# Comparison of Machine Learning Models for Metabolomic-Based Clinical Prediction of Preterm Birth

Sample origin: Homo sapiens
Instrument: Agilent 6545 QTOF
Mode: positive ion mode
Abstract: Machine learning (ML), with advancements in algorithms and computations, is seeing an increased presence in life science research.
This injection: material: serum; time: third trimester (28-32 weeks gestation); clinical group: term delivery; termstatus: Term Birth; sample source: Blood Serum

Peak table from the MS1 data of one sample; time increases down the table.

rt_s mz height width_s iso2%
555 407.777 9.7e2 12 -
555 315.191 8.0e2 5 -
556 278.175 9.5e2 4 -
556 251.161 7.4e2 5 -
556 397.255 3.1e3 3 -
556 593.367 1.1e3 13 -
556 452.275 6.3e2 4 -
556 439.228 4.3e3 3 -
556 754.498 7.5e2 12 -
556 511.286 7.4e2 5 -
557 186.185 4.4e3 3 -
557 195.101 8.0e2 4 -
557 227.200 3.1e3 4 -
557 310.200 3.0e3 4 -
557 753.495 2.2e3 12 -
558 388.242 3.6e3 12 -
558 265.178 1.1e3 5 -
558 279.098 2.8e3 4 -
558 571.354 1.5e3 12 -
558 351.155 1.3e3 4 -
558 317.169 1.0e3 5 -
558 295.189 2.8e3 4 -
558 305.207 2.0e3 5 -
558 313.200 1.3e3 4 -
559 379.171 1.4e3 6 -
559 200.200 8.4e2 4 -
559 148.580 7.4e2 4 -
559 111.116 6.8e2 4 -
559 239.161 6.5e2 4 -
559 358.257 8.0e2 4 -
559 211.132 7.6e2 4 -
559 199.169 7.3e2 4 -
559 330.224 1.4e3 4 -
559 196.591 7.3e2 3 -
560 568.876 6.3e2 15 -
560 431.296 4.5e3 6 -
560 104.106 6.9e2 4 -
560 423.233 7.5e2 4 -
560 546.863 6.8e2 16 -
561 549.341 2.2e3 13 -
561 392.203 7.0e2 4 -
562 709.469 4.4e3 11 -
562 261.182 8.7e2 5 -
562 527.829 1.4e3 13 -
562 219.135 1.2e3 5 -
562 365.171 1.2e3 5 -
563 354.226 2.0e3 5 -
563 194.575 1.5e3 4 -
563 347.124 1.3e3 4 -
563 639.312 1.2e3 3 -
563 138.567 1.1e3 3 -
563 445.198 1.1e3 14 -
563 366.228 1.0e3 12 -
563 207.101 9.1e2 4 -
563 524.850 1.0e3 12 -
563 415.210 1.5e3 5 -
563 336.164 8.5e2 3 -
563 317.208 7.7e2 6 -
563 745.353 6.3e2 4 -
564 527.328 2.8e3 13 -
564 353.228 1.0e3 4 -
564 287.161 6.8e2 7 -
564 511.286 1.0e3 4 -
566 439.228 2.2e3 4 -
566 186.185 1.6e3 4 -
566 309.205 1.4e3 4 -
566 666.445 1.8e3 10 -
566 525.352 7.1e2 13 -
566 203.599 6.7e2 4 -
567 298.200 1.9e3 5 -
567 503.339 7.7e2 11 -
567 276.195 1.7e3 4 -
567 291.155 1.5e3 4 -
567 347.181 8.9e2 6 -
568 502.837 1.5e3 11 -
568 367.208 1.5e3 4 -
568 485.144 1.3e3 4 -
568 265.108 1.0e3 4 -
569 505.315 4.1e3 13 -
569 513.244 2.7e3 4 -
569 325.176 2.3e3 8 -
569 478.291 1.7e3 3 -
569 70.991 1.6e3 58 -
569 281.173 1.5e3 4 -
569 660.487 7.9e2 11 -
569 472.311 7.3e2 12 -
569 259.129 6.8e2 4 -
569 480.824 1.5e3 13 -
570 483.302 5.0e3 12 -
570 337.103 2.4e3 4 -
570 387.270 9.9e2 6 -
570 209.132 6.7e2 4 -
571 307.166 1.6e3 4 -
571 502.291 9.2e2 4 -
571 346.132 3.6e3 4 66
571 311.197 1.7e3 5 -
571 332.138 1.6e3 4 26
572 359.218 2.9e3 5 -
572 239.127 1.1e3 4 -
572 319.224 7.6e2 15 -
572 604.291 7.1e2 5 -
572 539.312 7.0e2 4 -
572 317.171 4.1e3 4 -
572 288.632 1.2e3 4 -
572 627.297 7.0e2 4 -
572 610.307 6.9e2 4 -
572 287.129 6.2e2 5 -
573 504.304 1.7e3 4 -
573 233.151 9.8e2 5 -
573 305.170 9.3e2 8 -
573 616.461 9.1e2 10 -
573 644.401 7.2e2 14 -
573 481.325 8.2e2 12 -
573 289.137 7.5e2 6 -
574 482.322 3.5e3 4 -
574 484.305 8.7e2 12 -
574 283.187 1.5e3 12 -
574 260.639 1.1e3 5 -
574 209.153 8.0e2 4 -
574 292.148 7.7e2 5 -
575 566.320 4.1e3 4 -
575 236.640 1.7e3 4 -
575 200.201 1.1e3 5 -
575 389.264 8.2e2 5 -
575 568.336 8.0e2 4 -
575 459.312 9.8e2 11 -
575 450.297 6.9e2 11 -
575 291.646 2.5e3 5 -
575 391.207 9.5e2 8 -
575 622.889 7.7e2 11 -
576 373.197 7.5e2 6 -
577 458.811 1.6e3 11 -
577 622.388 1.4e3 11 -
577 451.192 6.8e2 4 -
577 299.182 6.3e2 4 -
577 347.160 1.2e3 4 -
577 600.876 1.1e3 10 -
577 359.237 9.2e2 3 -
578 168.577 1.6e3 4 -
578 333.166 1.3e3 5 -
578 292.191 6.8e2 4 -
578 347.181 1.9e3 5 -
578 481.276 1.2e3 4 -
578 389.191 8.1e2 4 -
578 440.279 7.3e2 12 -
578 189.091 6.6e2 4 -
578 245.152 6.5e2 4 -
578 500.273 4.2e3 3 -
578 258.623 3.0e3 4 -
578 313.096 1.1e3 4 -
578 311.125 9.4e2 4 -
578 513.244 9.3e2 3 -
578 325.196 7.2e2 5 -
579 548.273 1.1e3 4 -
579 282.623 1.1e3 3 -
579 285.101 7.1e2 4 -
579 252.126 6.8e2 4 -
579 335.217 1.4e3 4 -
579 572.435 9.7e2 10 -
579 367.207 9.4e2 3 -
579 291.192 8.3e2 9 -
579 597.897 6.6e2 13 -
579 448.288 6.4e2 3 -
579 259.127 1.4e3 3 -
579 403.246 9.6e2 3 -
579 428.285 7.5e2 8 -
580 600.375 1.7e3 10 -
580 436.798 1.4e3 11 -
580 315.192 1.1e3 7 -
580 575.884 8.9e2 14 -
580 331.222 7.2e2 11 -
580 381.234 6.3e2 3 -
580 578.362 2.2e3 14 -
580 578.392 2.2e3 10 -
580 524.273 2.0e3 3 -
580 270.623 1.4e3 3 -
580 140.068 2.8e3 4 -
580 493.275 6.4e2 2 -
581 271.168 1.2e3 3 -
581 411.197 7.0e2 3 -
581 855.563 1.3e3 10 -
581 303.646 1.1e3 5 -
581 627.297 3.4e3 6 -
581 695.451 7.8e2 4 -
582 621.280 1.0e3 8 -
582 287.129 2.2e3 6 -
582 558.292 1.6e3 5 -
582 546.794 1.2e3 4 104
582 271.657 1.1e3 6 -
582 619.255 9.5e2 6 -
582 835.979 8.0e2 3 -
582 844.474 7.7e2 4 -
582 798.977 2.6e3 3 -
582 287.632 2.6e3 5 -
582 289.630 2.3e3 6 -
582 548.298 2.1e3 4 -
582 294.205 1.9e3 5 -
582 547.296 1.4e3 4 -
582 550.302 1.4e3 4 -
582 483.247 9.3e2 6 -
582 281.643 8.5e2 6 -
583 604.290 2.2e3 6 -
583 651.427 1.4e3 4 -
583 608.403 6.6e2 5 -
583 372.526 6.2e2 4 -
583 564.305 7.0e2 6 -
583 810.977 1.0e3 3 -
583 559.294 9.3e2 5 -
583 844.975 7.4e2 4 -
584 551.311 4.5e3 4 -
584 607.400 2.3e3 4 -
584 560.297 1.1e3 4 -
584 563.311 9.9e2 5 -
584 825.986 7.2e2 4 -
584 558.793 6.8e2 3 -
584 563.375 4.0e3 3 -
584 811.537 2.5e3 9 -
584 813.986 2.4e3 3 -
584 628.297 9.1e2 7 -
584 562.300 6.3e2 4 -
584 300.632 1.1e3 5 -
584 558.419 8.5e2 4 -
585 514.393 1.4e3 4 -
585 634.307 8.3e2 4 -
585 972.575 7.4e2 3 -
585 277.236 6.8e2 4 -
585 553.871 1.2e3 12 -
585 651.297 6.3e2 4 -
586 470.367 1.6e3 4 -
586 341.207 1.4e3 6 -
586 338.288 8.1e2 4 -
587 140.068 2.7e3 4 -
587 321.262 6.3e2 4 -
587 219.195 3.6e3 3 -
587 556.349 3.3e3 12 -
587 379.171 1.8e3 4 -
587 236.221 1.2e3 4 -
587 426.340 1.1e3 5 -
587 382.315 8.4e2 4 -
587 554.373 7.1e2 13 -
588 414.785 1.1e3 14 -
588 418.265 6.4e2 15 -
588 283.187 6.2e2 3 -
588 327.212 2.6e3 3 -
588 314.340 8.9e2 9 -
588 476.273 7.7e2 4 -
589 325.176 1.2e3 5 -
589 495.254 1.1e3 3 -
589 528.408 8.5e2 9 -
589 363.176 2.4e3 5 -
589 149.023 2.2e3 4 -
589 454.291 2.1e3 4 -
589 347.161 1.1e3 5 -
589 532.360 9.8e2 12 -
589 557.352 8.7e2 9 -
589 285.183 7.0e2 6 -
589 392.772 6.6e2 12 -
590 395.751 1.8e3 11 -
590 762.555 6.5e2 10 -
590 202.590 4.7e3 4 -
590 307.186 2.3e3 2 -
590 179.588 1.9e3 4 -
590 437.192 1.6e3 9 -
590 415.168 1.5e3 3 -
590 372.345 9.2e2 6 -
590 441.743 9.1e2 3 -
590 347.217 6.6e2 10 -
591 534.336 4.9e3 13 -
591 767.511 3.9e3 10 8
591 223.103 1.3e3 4 -
591 344.173 1.3e3 3 -
591 182.077 8.6e2 4 -
591 347.181 4.3e3 5 -
591 531.858 1.6e3 12 -
591 409.152 9.9e2 3 -
591 424.116 6.4e2 3 -
591 193.585 6.4e2 4 -
591 395.250 4.1e3 11 -
591 391.163 2.7e3 3 -
591 271.204 1.1e3 3 -
592 325.197 3.1e3 4 -
592 295.166 1.3e3 4 -
592 315.230 9.9e2 4 -
592 411.198 7.3e2 4 -
592 379.208 4.2e3 4 -
592 263.197 1.4e3 7 -
593 397.233 1.2e3 5 -
593 508.337 7.9e2 5 -
593 673.422 7.6e2 11 -
593 323.182 6.6e2 7 -
593 501.332 8.1e2 13 -
594 651.409 1.3e3 12 -
594 297.145 8.5e2 6 -
594 271.187 3.7e3 4 -
594 240.099 7.8e2 5 -
595 434.225 2.3e3 3 -
595 651.911 8.5e2 11 -
595 304.190 6.9e2 4 -
595 510.347 1.3e3 11 -
595 251.125 1.1e3 5 -
595 381.223 1.1e3 8 -
596 84.959 1.3e3 21 -
596 365.192 1.3e3 4 -
596 373.236 1.2e3 12 -
596 333.166 8.7e2 6 -
596 509.845 2.0e3 12 -
597 718.529 7.9e2 11 -
597 309.204 6.6e2 5 -
597 489.338 4.0e3 8 -
597 546.354 2.5e3 4 -
597 724.488 2.0e3 10 -
597 317.207 1.6e3 7 -
597 568.335 7.9e2 5 -
597 405.187 7.9e2 4 -
598 315.193 1.3e3 5 -
598 421.744 8.5e2 3 -
598 280.190 7.8e2 3 -
598 107.966 7.1e2 17 -
598 393.157 1.6e3 4 -
598 101.950 1.5e3 18 -
598 142.976 1.1e3 16 -
598 274.179 8.0e2 4 -
598 293.171 6.3e2 9 -
599 299.161 4.7e3 4 -
599 249.182 2.8e3 8 -
599 161.096 2.5e3 4 -
599 332.221 1.6e3 4 -
599 328.178 1.0e3 3 -
599 259.168 9.9e2 4 -
599 449.147 8.6e2 4 -
599 165.075 8.6e2 4 -
599 203.106 6.4e2 4 -
599 185.588 4.8e3 4 -
599 206.101 2.1e3 4 -
599 215.106 1.6e3 4 -
599 209.117 1.6e3 4 -
599 570.353 1.3e3 4 -
599 237.111 1.0e3 3 -
599 363.156 7.8e2 5 -
599 410.147 6.4e2 4 -
599 194.593 2.1e3 4 -
599 294.205 1.5e3 4 -
599 269.137 1.3e3 4 -
599 157.083 1.1e3 19 -
600 370.257 2.9e3 4 -
600 201.975 7.6e2 19 -
600 345.166 6.9e2 7 -
600 350.129 6.6e2 4 -
600 629.396 1.9e3 11 -
600 348.132 1.8e3 4 -
600 479.319 8.3e2 14 -
601 261.182 6.4e2 9 -
601 487.832 2.2e3 11 -
601 253.194 9.3e2 3 -
601 400.722 8.4e2 3 -
601 437.211 6.3e2 5 -
602 498.255 7.3e2 4 -
602 351.180 6.4e2 5 -
602 176.096 6.2e2 3 -
602 539.317 2.7e3 7 -
602 246.623 2.7e3 4 -
602 607.885 1.5e3 13 -
602 629.898 1.1e3 13 -
602 277.215 9.6e2 3 -
602 357.200 6.7e2 5 -
602 269.208 2.7e3 7 -
602 305.208 1.1e3 13 -
602 626.918 7.3e2 12 -
603 607.383 2.6e3 13 -
603 313.234 1.5e3 7 -
603 257.150 1.0e3 3 -
604 349.161 1.1e3 3 -
604 604.905 1.0e3 11 -
604 235.166 9.5e2 4 -
604 327.192 4.0e3 4 -
604 359.218 7.0e2 3 -
604 329.207 4.9e3 3 -
604 468.798 3.1e3 12 -
604 680.462 1.8e3 10 -
604 331.222 1.4e3 5 -
604 457.305 8.9e2 11 -
604 202.590 7.0e2 5 -
605 467.260 5.2e3 6 -
605 279.194 2.2e3 4 -
605 465.819 2.1e3 13 -
605 674.503 8.2e2 11 -
605 429.743 8.1e2 3 -
606 603.297 3.2e3 6 -
606 605.406 6.8e2 13 -
606 295.643 1.2e3 6 -
606 762.978 1.7e3 4 -
606 525.298 1.0e3 4 -
606 595.255 7.7e2 6 -
607 765.986 5.2e3 3 -
607 297.146 3.5e3 7 -
607 580.290 2.2e3 5 -
607 298.144 1.5e3 7 -
607 597.280 1.2e3 7 -
607 296.145 1.2e3 6 -
607 459.246 1.1e3 4 -
